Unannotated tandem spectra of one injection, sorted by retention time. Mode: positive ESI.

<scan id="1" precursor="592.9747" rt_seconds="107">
<mz>377.716 394.759 395.731 412.703 413.773 430.952 432.977 436.475 437.928 455.470 455.880 475.319 476.500 576.102</mz>
<rel>68 100 49 12 22 12 13 15 19 38 17 14 17 13</rel>
</scan>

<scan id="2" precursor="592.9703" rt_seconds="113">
<mz>346.959 377.740 394.826 395.813 414.858 432.479 432.886 433.416 437.369 455.520 475.741 484.085 555.304 574.154</mz>
<rel>36 100 45 32 32 48 40 32 39 46 35 23 24 32</rel>
</scan>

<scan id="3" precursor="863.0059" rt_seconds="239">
<mz>408.845 410.966 427.005 428.826 440.988 441.977 442.954 462.908 510.407</mz>
<rel>2 3 2 1 18 14 100 8 3</rel>
</scan>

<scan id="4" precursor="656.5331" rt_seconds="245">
<mz>353.033 409.928 460.973 486.016 502.957 503.964 518.963 620.061 621.040 636.100 637.192 638.195 639.153 640.226</mz>
<rel>10 7 9 15 23 26 8 7 15 11 12 100 69 13</rel>
</scan>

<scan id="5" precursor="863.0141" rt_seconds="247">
<mz>440.960 442.935 513.963 531.916 532.116 578.063 726.022 747.085 777.246 796.899 825.134 832.960 845.227 849.616</mz>
<rel>21 53 23 92 100 40 25 26 24 24 26 37 41 50</rel>
</scan>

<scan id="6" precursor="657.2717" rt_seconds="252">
<mz>361.881 486.002 487.061 503.957 504.182 504.810 505.030 618.992 621.135 622.112 638.205 638.455 639.157 640.126</mz>
<rel>2 18 5 5 1 1 2 1 16 9 3 1 100 30</rel>
</scan>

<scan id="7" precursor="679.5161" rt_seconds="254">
<mz>383.815 406.926 483.925 507.977 536.960 555.020 641.078 643.122 644.148 659.176 660.163 661.133 662.199 663.096</mz>
<rel>5 6 6 22 7 6 10 11 5 19 8 100 22 20</rel>
</scan>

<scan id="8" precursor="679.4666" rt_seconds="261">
<mz>322.068 368.959 435.128 436.183 453.210 548.312 549.290 566.326 567.316 626.193 661.062 661.446 661.710 662.477</mz>
<rel>21 4 24 17 4 51 18 6 4 4 9 100 6 46</rel>
</scan>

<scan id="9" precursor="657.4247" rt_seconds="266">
<mz>273.959 354.053 460.974 486.032 492.959 493.311 507.961 518.174 519.042 543.991 637.048 638.251 639.168 640.086</mz>
<rel>12 11 18 16 16 12 13 15 12 13 29 39 100 25</rel>
</scan>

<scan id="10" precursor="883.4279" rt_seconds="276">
<mz>370.884 388.941 389.965 450.903 452.872 453.884 820.044</mz>
<rel>7 46 6 1 100 11 1</rel>
</scan>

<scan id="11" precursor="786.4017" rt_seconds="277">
<mz>494.983 545.871 577.001 587.934 629.007 646.862 652.056 687.993 724.078 732.066 732.343 733.150 751.052 767.148</mz>
<rel>34 25 33 36 33 26 62 51 28 100 32 33 42 26</rel>
</scan>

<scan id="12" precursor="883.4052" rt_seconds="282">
<mz>422.835 452.811 464.863 549.116 550.149 590.844 615.030 642.102 659.553 771.869 817.958 829.071 846.088 865.250</mz>
<rel>32 55 41 44 31 31 34 39 53 32 36 100 33 37</rel>
</scan>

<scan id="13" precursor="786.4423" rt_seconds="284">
<mz>351.866 501.052 534.959 547.871 548.020 550.986 569.366 631.070 668.002 714.245 766.177 767.274 768.277 769.159</mz>
<rel>45 50 38 100 62 45 61 61 49 98 55 44 40 51</rel>
</scan>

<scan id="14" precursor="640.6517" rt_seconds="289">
<mz>363.956 460.980 462.071 486.034 487.995 502.004 503.012 504.131 510.001 516.072 621.088 622.182 622.757 623.151</mz>
<rel>4 9 5 13 77 3 11 4 6 4 4 22 5 100</rel>
</scan>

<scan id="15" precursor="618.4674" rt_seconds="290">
<mz>296.972 297.901 356.983 422.012 424.834 435.116 454.054 481.042 481.996 488.068 489.007 559.036 570.202 601.993</mz>
<rel>15 17 41 9 8 8 11 100 18 58 28 13 8 8</rel>
</scan>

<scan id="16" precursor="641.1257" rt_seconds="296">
<mz>363.893 457.896 460.066 486.006 487.014 488.005 488.978 489.135 504.010 614.022 621.177 622.180 623.132 624.147</mz>
<rel>2 2 3 15 4 25 6 2 5 1 1 3 100 22</rel>
</scan>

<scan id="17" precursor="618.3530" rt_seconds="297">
<mz>271.965 350.955 398.932 459.927 461.968 481.071 482.014 487.993 488.981 494.710 504.020 571.099 573.938 600.020</mz>
<rel>20 26 19 29 64 100 17 58 23 20 28 19 17 49</rel>
</scan>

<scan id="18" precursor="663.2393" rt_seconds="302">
<mz>370.803 495.073 502.804 507.210 533.084 551.255 552.320 607.326 607.899 618.128 643.161 644.082 645.304 646.099</mz>
<rel>12 15 12 14 15 100 25 23 11 17 13 16 24 12</rel>
</scan>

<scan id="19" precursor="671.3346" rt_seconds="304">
<mz>290.959 516.961 537.147 621.129 622.129 623.142 639.114 641.022 651.142 652.178 653.037 653.299 654.187 655.103</mz>
<rel>39 41 25 42 42 26 38 28 40 43 73 100 91 36</rel>
</scan>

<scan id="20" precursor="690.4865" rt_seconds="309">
<mz>305.896 371.919 372.905 373.905 478.925 484.907 485.925 591.026 592.053 622.077 623.053 658.157 660.097 661.111</mz>
<rel>22 64 100 27 22 46 12 16 39 74 20 10 77 19</rel>
</scan>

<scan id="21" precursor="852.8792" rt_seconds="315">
<mz>366.182 380.157 398.210 399.186 560.354 561.303 706.441 706.676 707.394 708.397</mz>
<rel>1 4 28 7 4 2 100 16 51 11</rel>
</scan>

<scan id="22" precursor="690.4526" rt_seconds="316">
<mz>372.895 389.856 429.707 432.746 484.853 557.264 558.928 631.067 645.217 660.088 670.095 671.101 671.337 672.158</mz>
<rel>62 62 49 38 51 40 52 36 54 52 68 63 38 100</rel>
</scan>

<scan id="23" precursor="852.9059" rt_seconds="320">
<mz>370.926 371.943 373.028 398.175 399.181 434.835 435.885 436.837 437.879 438.844 560.346 706.435 707.419 708.427</mz>
<rel>17 14 3 24 7 8 14 14 11 3 6 100 48 15</rel>
</scan>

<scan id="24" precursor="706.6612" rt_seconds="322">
<mz>366.181 367.149 380.199 381.171 398.175 399.186 560.311 561.261 562.331 642.207 662.221 668.144 686.188 687.130</mz>
<rel>4 2 8 1 44 11 100 36 5 1 2 1 2 2</rel>
</scan>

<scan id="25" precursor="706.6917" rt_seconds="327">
<mz>380.161 383.874 398.203 399.193 527.030 560.252 561.210 562.412 575.035 576.013 686.126 687.266 688.113 689.191</mz>
<rel>8 6 40 14 14 100 14 6 31 8 9 16 11 14</rel>
</scan>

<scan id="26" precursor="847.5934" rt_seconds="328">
<mz>370.924 412.130 434.815 502.207 517.110 631.974 632.774 716.103 779.019 786.226 809.334 815.092 829.184 830.373</mz>
<rel>79 51 91 44 100 45 45 47 45 45 48 64 60 46</rel>
</scan>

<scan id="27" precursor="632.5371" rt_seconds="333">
<mz>267.059 267.982 294.993 296.030 322.970 323.982 340.983 487.018 568.229 586.263 596.162 597.150 614.164 615.154</mz>
<rel>34 6 86 15 25 7 3 3 12 4 45 14 100 18</rel>
</scan>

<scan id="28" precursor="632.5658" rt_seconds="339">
<mz>267.012 295.010 295.996 322.960 323.938 568.079 569.179 578.093 586.190 596.138 597.142 613.067 614.204 615.183</mz>
<rel>38 100 12 38 5 2 2 3 2 24 5 2 67 13</rel>
</scan>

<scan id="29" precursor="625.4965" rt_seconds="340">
<mz>200.948 229.897 363.918 459.986 461.048 461.967 486.923 487.493 487.974 488.966 605.041 605.321 606.017 607.230</mz>
<rel>3 1 3 10 3 4 1 2 100 24 1 3 2 2</rel>
</scan>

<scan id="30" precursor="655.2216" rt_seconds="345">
<mz>282.930 393.784 462.080 487.970 508.999 518.017 518.944 524.033 530.853 543.196 594.208 619.085 635.039 636.144</mz>
<rel>55 52 55 59 51 90 51 47 44 53 100 60 77 83</rel>
</scan>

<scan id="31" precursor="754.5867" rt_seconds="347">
<mz>345.926 363.892 462.993 535.053 536.062 609.050 610.146 719.337 720.224 734.242 735.221 735.430 736.336 737.164</mz>
<rel>27 100 59 96 31 44 40 30 27 38 37 43 34 52</rel>
</scan>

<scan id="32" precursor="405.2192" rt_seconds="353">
<mz>139.048 184.948 187.060 204.902 217.016 219.019 230.985 244.899 246.971 258.925 260.993 286.998 326.988 386.979</mz>
<rel>33 31 25 26 40 45 100 42 51 25 54 50 32 38</rel>
</scan>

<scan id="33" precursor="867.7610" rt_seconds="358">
<mz>412.869 460.880 482.072 531.397 734.365 817.137 833.335 834.117 838.150 847.307 848.338 849.280 849.447 850.201</mz>
<rel>43 27 27 40 33 38 32 49 36 58 40 100 39 57</rel>
</scan>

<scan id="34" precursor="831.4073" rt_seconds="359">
<mz>384.991 395.058 424.921 426.920 427.191 471.959 558.085 651.111 683.555 764.200 769.073 771.288 812.961 813.293</mz>
<rel>17 15 22 100 21 20 15 14 24 17 14 14 20 19</rel>
</scan>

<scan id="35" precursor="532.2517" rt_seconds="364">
<mz>195.928 269.085 323.958 334.835 338.910 360.834 374.959 384.808 391.774 474.022 487.022 504.048 512.121 514.959</mz>
<rel>65 52 77 50 56 51 60 56 66 75 86 54 100 57</rel>
</scan>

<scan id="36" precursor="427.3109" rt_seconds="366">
<mz>238.903 254.772 270.026 270.937 279.115 283.897 308.921 337.897 346.897 348.866 355.991 364.741 392.835 409.959</mz>
<rel>38 57 100 99 27 34 91 91 48 50 41 57 56 62</rel>
</scan>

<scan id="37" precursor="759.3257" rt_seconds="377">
<mz>267.025 295.006 322.973 396.857 400.952 419.032 614.199 689.168 695.235 696.356 723.321 724.246 741.245 742.239</mz>
<rel>9 30 12 6 6 8 11 6 7 6 28 18 100 26</rel>
</scan>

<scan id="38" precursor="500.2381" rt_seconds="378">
<mz>202.084 262.928 309.803 316.897 333.928 377.960 406.928 431.835 436.803 441.052 450.031 453.928 463.774 480.103</mz>
<rel>79 72 56 85 57 56 71 76 57 81 59 65 61 100</rel>
</scan>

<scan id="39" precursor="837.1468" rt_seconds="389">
<mz>260.994 286.907 342.938 382.938 400.169 400.973 417.736 418.248 419.004 440.935 656.179 677.921 678.470 678.830</mz>
<rel>59 7 15 4 13 17 4 8 100 4 4 6 7 9</rel>
</scan>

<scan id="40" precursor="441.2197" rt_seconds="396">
<mz>238.897 240.866 268.866 269.928 296.928 304.834 353.959 385.678 396.959 404.053 405.990 423.147 424.135 424.312</mz>
<rel>38 56 46 68 43 51 47 52 64 92 45 92 100 58</rel>
</scan>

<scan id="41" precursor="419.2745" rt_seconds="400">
<mz>169.038 183.018 184.940 185.990 194.997 219.013 226.897 245.047 247.101 252.990 261.000 274.990 284.968 399.742</mz>
<rel>16 25 14 15 61 31 21 51 29 18 50 100 26 30</rel>
</scan>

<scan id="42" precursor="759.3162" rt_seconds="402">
<mz>278.898 322.272 369.982 370.947 372.902 687.425 689.306 690.228 691.150 711.176 717.366 727.184 728.145 739.350</mz>
<rel>15 9 100 22 10 9 14 10 9 13 8 15 8 16</rel>
</scan>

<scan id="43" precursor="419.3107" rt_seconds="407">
<mz>138.928 213.022 216.826 230.903 231.960 261.146 270.990 281.053 283.084 284.991 286.897 299.053 318.116 399.834</mz>
<rel>41 45 46 78 26 31 25 33 30 28 25 28 100 73</rel>
</scan>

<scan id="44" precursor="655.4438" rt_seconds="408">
<mz>523.132 524.147 537.151 538.125 565.201 577.152 582.183 583.222 595.264 596.208 597.166 598.133 637.183 638.171</mz>
<rel>12 7 6 4 4 4 15 12 24 100 54 10 41 14</rel>
</scan>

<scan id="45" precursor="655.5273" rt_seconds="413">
<mz>523.096 529.133 537.123 577.044 578.136 582.140 583.125 595.161 596.143 597.166 598.117 607.490 637.198 638.217</mz>
<rel>16 17 9 4 4 11 10 24 100 42 8 4 54 10</rel>
</scan>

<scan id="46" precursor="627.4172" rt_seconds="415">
<mz>321.803 524.162 535.022 549.204 554.116 565.052 567.240 568.136 569.212 583.134 584.155 609.178 610.072 610.324</mz>
<rel>5 9 5 6 5 8 11 13 6 100 32 31 17 6</rel>
</scan>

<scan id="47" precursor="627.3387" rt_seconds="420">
<mz>193.147 411.960 456.991 502.209 513.213 514.959 561.150 562.158 583.086 585.151 589.065 592.150 607.169 609.178</mz>
<rel>38 72 45 34 70 37 39 57 100 50 65 91 59 36</rel>
</scan>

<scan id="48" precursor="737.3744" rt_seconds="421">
<mz>257.056 300.899 575.225 616.084 664.353 684.385 690.883 699.245 701.114 708.133 717.353 718.346 719.211 720.048</mz>
<rel>32 61 29 29 37 26 26 45 56 26 47 60 100 36</rel>
</scan>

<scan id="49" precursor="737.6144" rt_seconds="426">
<mz>300.928 302.959 324.053 438.260 454.915 487.940 591.359 665.210 673.252 679.147 717.360 718.203 719.325 720.141</mz>
<rel>24 20 18 19 17 24 19 17 17 20 100 46 44 29</rel>
</scan>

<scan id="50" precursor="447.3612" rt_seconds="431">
<mz>127.083 169.026 216.981 230.968 246.956 258.946 260.966 296.932 298.993 326.990 342.942 351.003 368.986 429.016</mz>
<rel>20 19 17 100 31 22 43 17 16 25 21 18 17 21</rel>
</scan>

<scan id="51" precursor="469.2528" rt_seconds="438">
<mz>225.897 228.111 238.891 239.856 269.984 273.835 284.883 298.872 299.873 350.993 390.860 408.974 409.889 424.836</mz>
<rel>8 7 25 14 19 7 7 63 12 11 32 100 23 8</rel>
</scan>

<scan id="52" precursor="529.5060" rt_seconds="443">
<mz>242.989 268.084 287.928 363.112 381.073 382.072 399.069 400.067 483.138 493.129 499.127 510.905 511.195 512.215</mz>
<rel>2 2 2 14 100 16 58 11 6 6 4 2 10 2</rel>
</scan>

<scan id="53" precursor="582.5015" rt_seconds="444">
<mz>362.060 407.038 423.981 424.988 451.947 452.932 536.124 537.112 554.134 555.116 562.164 563.133 564.123 565.145</mz>
<rel>5 18 12 13 7 3 20 10 14 4 13 4 100 46</rel>
</scan>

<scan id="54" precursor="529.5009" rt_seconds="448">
<mz>363.023 379.109 381.053 382.154 399.077 400.173 416.996 481.898 483.109 491.236 509.068 510.941 511.221 512.103</mz>
<rel>17 6 100 15 62 4 6 4 6 5 5 7 7 7</rel>
</scan>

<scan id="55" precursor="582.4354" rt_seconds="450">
<mz>318.979 338.210 406.922 425.099 452.038 518.247 535.124 536.162 537.090 538.096 547.249 562.170 564.168 565.134</mz>
<rel>12 16 17 13 18 13 13 37 21 15 12 22 100 64</rel>
</scan>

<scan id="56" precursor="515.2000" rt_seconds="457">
<mz>347.175 365.098 366.110 367.129 368.166 383.124 384.045 385.136 467.187 479.160 495.160 496.220 497.166 498.232</mz>
<rel>12 34 8 79 24 90 20 34 11 19 37 13 100 23</rel>
</scan>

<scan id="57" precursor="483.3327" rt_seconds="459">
<mz>269.936 270.952 298.915 299.900 300.856 364.989 365.929 395.066 396.054 404.957 422.976 423.974 424.961 438.992</mz>
<rel>8 19 77 17 5 19 14 16 5 5 100 32 9 24</rel>
</scan>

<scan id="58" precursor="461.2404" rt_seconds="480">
<mz>141.052 165.049 172.053 194.946 216.986 228.926 230.954 247.028 260.954 262.009 280.898 299.014 365.047 443.050</mz>
<rel>36 22 26 27 39 21 100 39 41 44 34 33 39 22</rel>
</scan>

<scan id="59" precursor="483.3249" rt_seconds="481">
<mz>161.905 177.053 214.834 268.866 269.791 282.884 298.889 364.953 366.008 376.834 422.907 423.187 425.059 466.068</mz>
<rel>22 22 15 30 47 45 49 29 50 15 100 20 39 29</rel>
</scan>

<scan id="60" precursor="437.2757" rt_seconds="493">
<mz>182.887 200.834 250.866 258.959 302.947 303.964 304.927 322.959 337.053 341.108 403.945 417.022 417.368 421.020</mz>
<rel>6 5 8 4 100 28 3 13 4 14 6 4 7 3</rel>
</scan>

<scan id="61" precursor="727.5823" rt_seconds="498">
<mz>216.908 296.086 296.950 313.982 314.947 396.939 428.036 534.960 661.261 663.268 707.145 708.132 709.304 710.143</mz>
<rel>18 11 16 17 12 17 13 14 12 48 26 24 100 23</rel>
</scan>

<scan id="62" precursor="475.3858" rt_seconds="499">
<mz>141.061 182.978 212.970 225.068 231.048 237.027 244.972 246.934 261.050 275.016 313.017 339.057 378.984 438.895</mz>
<rel>86 22 20 34 39 21 100 24 24 65 26 21 34 26</rel>
</scan>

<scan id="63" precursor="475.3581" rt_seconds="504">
<mz>160.115 164.959 201.047 212.928 218.922 230.901 232.018 244.977 295.100 306.866 329.020 405.960 431.991 458.200</mz>
<rel>58 56 52 74 61 100 82 54 50 46 46 56 48 54</rel>
</scan>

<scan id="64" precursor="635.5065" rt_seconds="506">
<mz>200.928 289.928 312.898 420.991 428.803 497.078 500.805 522.179 568.085 585.147 588.137 615.143 617.185 618.416</mz>
<rel>42 38 32 35 40 41 36 36 42 35 100 58 35 39</rel>
</scan>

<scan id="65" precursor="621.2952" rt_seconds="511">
<mz>229.006 230.887 232.843 251.031 284.881 312.856 330.977 348.809 507.085 514.209 585.053 598.990 601.834 603.267</mz>
<rel>56 78 98 60 68 73 100 74 75 61 57 57 64 88</rel>
</scan>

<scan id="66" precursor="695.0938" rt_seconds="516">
<mz>272.989 332.940 351.035 367.990 612.299 627.312 629.291 645.218 646.269 647.317 648.247 675.218 676.313 677.221</mz>
<rel>7 24 8 6 9 10 40 23 12 60 25 100 77 20</rel>
</scan>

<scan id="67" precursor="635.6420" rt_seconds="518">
<mz>185.834 232.891 242.961 250.889 284.912 312.933 330.410 330.922 331.914 349.020 410.928 434.929 599.046 616.151</mz>
<rel>22 42 46 46 20 58 22 100 26 26 23 32 25 28</rel>
</scan>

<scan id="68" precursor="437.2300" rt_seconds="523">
<mz>169.928 200.927 251.020 251.955 259.896 269.007 299.181 302.885 303.028 325.085 345.834 419.087 419.251 420.111</mz>
<rel>30 11 8 3 11 30 15 100 31 10 16 33 4 3</rel>
</scan>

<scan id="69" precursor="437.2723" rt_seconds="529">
<mz>130.116 195.928 208.803 229.991 239.022 241.146 258.976 264.866 302.945 303.908 391.858 407.302 416.865 419.084</mz>
<rel>4 3 7 8 5 3 9 12 100 23 2 2 4 11</rel>
</scan>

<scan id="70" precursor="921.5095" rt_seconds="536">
<mz>461.033 543.147 707.208 719.445 721.276 722.254 737.241 785.089 785.291 786.263 803.336 804.390 825.333 903.390</mz>
<rel>31 8 20 6 100 23 8 6 9 9 18 12 11 7</rel>
</scan>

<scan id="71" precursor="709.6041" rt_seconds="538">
<mz>312.898 377.341 472.054 529.928 642.241 645.273 646.256 672.323 679.384 688.498 689.240 690.103 691.158 691.431</mz>
<rel>36 31 30 70 35 50 30 50 33 32 100 95 41 39</rel>
</scan>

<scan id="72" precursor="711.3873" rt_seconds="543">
<mz>252.990 440.959 516.073 528.897 576.237 624.171 647.233 674.147 675.151 691.271 692.209 693.040 693.461 709.515</mz>
<rel>22 23 31 27 27 30 33 24 30 82 100 43 43 41</rel>
</scan>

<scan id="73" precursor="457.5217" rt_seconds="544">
<mz>158.045 246.870 268.991 300.147 334.115 366.008 380.193 381.173 396.053 398.131 399.205 421.116 439.240 440.071</mz>
<rel>5 3 4 6 5 4 33 15 5 100 21 3 4 5</rel>
</scan>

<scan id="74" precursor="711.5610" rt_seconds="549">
<mz>216.966 269.006 279.067 296.951 314.941 315.899 331.937 396.911 645.325 647.311 648.228 692.224 693.221 709.537</mz>
<rel>64 21 34 34 57 15 26 24 12 100 31 11 18 12</rel>
</scan>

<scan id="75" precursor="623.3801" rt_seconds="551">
<mz>331.180 331.990 381.138 423.934 439.961 509.303 535.069 551.037 552.076 577.044 603.995 604.276 605.152 610.149</mz>
<rel>23 22 29 19 27 19 27 24 19 26 34 100 27 28</rel>
</scan>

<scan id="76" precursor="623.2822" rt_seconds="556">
<mz>322.084 333.803 351.991 385.977 386.834 523.241 539.897 545.085 577.284 603.416 605.200 606.272 621.368 621.758</mz>
<rel>16 15 14 20 16 12 13 12 12 28 15 20 100 13</rel>
</scan>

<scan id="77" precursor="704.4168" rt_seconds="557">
<mz>300.951 364.994 386.944 529.023 547.260 548.174 591.045 641.238 643.728 657.164 684.372 686.183 687.349 688.581</mz>
<rel>100 70 61 59 98 89 83 57 77 58 92 92 86 62</rel>
</scan>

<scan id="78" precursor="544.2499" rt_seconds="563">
<mz>251.087 269.088 297.022 321.897 349.209 375.097 383.165 393.113 394.038 394.245 411.136 447.459 526.233 527.054</mz>
<rel>12 13 10 8 13 30 13 100 18 11 33 8 12 11</rel>
</scan>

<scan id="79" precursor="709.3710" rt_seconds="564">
<mz>312.895 331.955 358.975 377.079 571.241 643.200 645.287 649.199 673.356 690.087 690.318 691.311 692.153 692.357</mz>
<rel>33 50 32 53 32 40 100 31 54 31 76 48 40 46</rel>
</scan>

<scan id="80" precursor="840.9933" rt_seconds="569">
<mz>234.976 277.105 278.002 298.962 309.018 321.076 343.049 397.000 559.391 711.289 735.392 823.435 823.994 824.534</mz>
<rel>3 11 3 4 4 7 5 5 5 3 5 100 5 27</rel>
</scan>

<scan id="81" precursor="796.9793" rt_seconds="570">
<mz>233.067 254.975 277.085 278.120 299.016 309.004 321.010 352.980 485.144 667.294 691.298 735.462 779.432 780.441</mz>
<rel>4 4 19 3 4 4 10 4 5 7 3 5 100 23</rel>
</scan>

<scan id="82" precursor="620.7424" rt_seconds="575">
<mz>221.004 233.118 277.128 279.031 299.098 321.068 322.048 471.259 491.107 492.135 559.112 560.330 603.292 604.245</mz>
<rel>2 3 7 3 5 11 2 2 10 3 3 3 100 16</rel>
</scan>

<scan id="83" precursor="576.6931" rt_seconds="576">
<mz>235.008 255.018 277.071 278.121 321.042 321.963 447.037 448.094 471.125 558.173 558.472 559.233 559.896 560.247</mz>
<rel>3 3 11 6 5 2 17 3 2 2 2 100 2 18</rel>
</scan>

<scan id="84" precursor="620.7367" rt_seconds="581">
<mz>233.092 235.002 277.112 278.147 299.038 308.991 321.059 402.990 491.088 492.083 515.245 559.254 603.295 604.237</mz>
<rel>2 2 12 2 2 2 9 2 10 2 5 4 100 19</rel>
</scan>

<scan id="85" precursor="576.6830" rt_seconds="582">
<mz>177.043 235.003 255.057 277.064 278.083 320.894 321.128 322.107 447.038 448.057 471.144 515.258 559.233 560.232</mz>
<rel>2 2 2 12 4 3 3 2 14 3 4 2 100 19</rel>
</scan>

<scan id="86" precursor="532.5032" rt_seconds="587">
<mz>177.035 208.910 211.052 221.031 277.055 278.928 315.031 321.053 322.035 403.046 403.958 427.162 515.183 516.184</mz>
<rel>3 3 2 2 4 1 2 5 2 17 4 3 100 22</rel>
</scan>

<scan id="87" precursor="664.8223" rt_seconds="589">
<mz>277.046 308.975 321.076 427.248 535.139 559.243 560.172 581.249 589.293 603.297 628.327 646.403 647.361 648.343</mz>
<rel>18 6 12 4 9 5 7 6 5 5 4 5 100 27</rel>
</scan>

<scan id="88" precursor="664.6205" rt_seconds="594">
<mz>217.897 247.901 277.119 320.906 409.077 535.097 536.030 543.248 551.129 552.249 607.290 608.409 647.293 648.324</mz>
<rel>7 11 12 8 9 20 11 11 14 12 24 12 100 16</rel>
</scan>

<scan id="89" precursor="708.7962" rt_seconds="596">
<mz>232.982 276.993 321.087 578.920 579.240 603.023 603.258 604.141 632.066 645.472 689.237 690.937 691.370 692.345</mz>
<rel>28 24 30 23 18 16 19 34 21 16 41 19 100 61</rel>
</scan>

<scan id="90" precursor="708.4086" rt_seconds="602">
<mz>216.885 224.740 277.078 367.053 418.928 640.397 645.389 647.306 663.423 688.303 689.131 690.362 691.371 692.287</mz>
<rel>37 22 23 22 21 24 54 34 23 37 27 33 100 26</rel>
</scan>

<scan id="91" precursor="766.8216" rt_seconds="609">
<mz>247.076 279.030 291.058 298.987 309.006 335.045 353.024 485.175 529.183 617.322 623.215 661.353 749.408 750.352</mz>
<rel>4 3 20 4 3 10 3 4 4 3 4 4 100 24</rel>
</scan>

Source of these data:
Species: Fungi
Mass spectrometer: amaZon X
Preparation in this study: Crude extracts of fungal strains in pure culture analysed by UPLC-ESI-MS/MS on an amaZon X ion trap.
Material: crude extract of pure fungal culture
Method: UPLC-ESI-MS/MS, amaZon X
Setting: root endosphere isolate
Dataset: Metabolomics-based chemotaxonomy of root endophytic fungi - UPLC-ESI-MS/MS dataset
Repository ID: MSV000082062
